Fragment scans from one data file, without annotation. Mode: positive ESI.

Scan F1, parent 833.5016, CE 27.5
ions <- data.frame(mass_to_charge = c(67.0550, 81.0707, 95.0861, 135.1176, 184.0736, 371.9184, 491.2614, 634.2307, 684.7877, 833.5026),
  relInt = c(21, 14, 14, 14, 15, 15, 17, 17, 15, 100))

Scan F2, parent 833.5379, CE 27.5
ions <- data.frame(mass_to_charge = c(74.9525, 81.0702, 85.0287, 95.0863, 194.0428, 285.1915, 833.5380),
  relInt = c(8, 13, 11, 11, 11, 12, 100))

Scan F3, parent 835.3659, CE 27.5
ions <- data.frame(mass_to_charge = c(73.0436, 137.0595, 188.2205, 530.1508, 656.4142, 835.3610),
  relInt = c(8, 11, 11, 10, 10, 100))

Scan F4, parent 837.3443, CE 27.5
ions <- data.frame(mass_to_charge = c(146.0343, 167.8029, 274.9669, 419.1816, 449.1887, 554.1782, 564.4761, 689.4001, 723.5356, 837.3482),
  relInt = c(4, 4, 4, 4, 8, 4, 4, 5, 4, 100))

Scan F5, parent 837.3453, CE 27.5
ions <- data.frame(mass_to_charge = c(89.2457, 122.4714, 135.4928, 242.6742, 272.2878, 589.5240, 837.3461),
  relInt = c(14, 14, 14, 17, 15, 21, 100))

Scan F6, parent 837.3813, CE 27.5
ions <- data.frame(mass_to_charge = c(62.0941, 81.9894, 127.8775, 152.9178, 159.0415, 194.0533, 330.6837, 627.9444, 793.1118, 837.3820),
  relInt = c(9, 10, 9, 8, 9, 8, 9, 10, 11, 100))

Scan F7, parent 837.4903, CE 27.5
ions <- data.frame(mass_to_charge = c(455.8961, 509.3990, 673.4429, 837.4893),
  relInt = c(7, 10, 15, 100))

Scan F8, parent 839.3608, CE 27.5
ions <- data.frame(mass_to_charge = c(90.0462, 159.0419, 234.9319, 323.1162, 383.3811, 754.5309, 839.3557),
  relInt = c(7, 16, 9, 11, 10, 12, 100))

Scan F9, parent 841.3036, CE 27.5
ions <- data.frame(mass_to_charge = c(103.0542, 137.0599, 219.7940, 600.8274, 756.4004, 841.3027),
  relInt = c(13, 41, 12, 16, 13, 100))

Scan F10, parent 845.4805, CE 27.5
ions <- data.frame(mass_to_charge = c(67.0547, 81.0705, 93.0702, 95.0857, 399.6705, 845.4811),
  relInt = c(16, 27, 19, 24, 14, 100))

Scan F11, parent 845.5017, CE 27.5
ions <- data.frame(mass_to_charge = c(67.0550, 81.0705, 85.0291, 91.0547, 93.0704, 95.0861, 462.8934, 527.1652, 548.5488, 845.5004),
  relInt = c(16, 21, 14, 15, 15, 9, 9, 9, 9, 100))

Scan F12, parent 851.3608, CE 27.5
ions <- data.frame(mass_to_charge = c(76.9261, 82.0431, 85.0630, 104.0697, 133.9444, 448.3299, 756.5309, 851.3618),
  relInt = c(15, 12, 13, 15, 15, 18, 22, 100))

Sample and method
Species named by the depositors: Ginkgo biloba
Mass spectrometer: Q Exactive
Data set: Reference metabolome of Ginkgo biloba, several tissues, redundant spectra removed
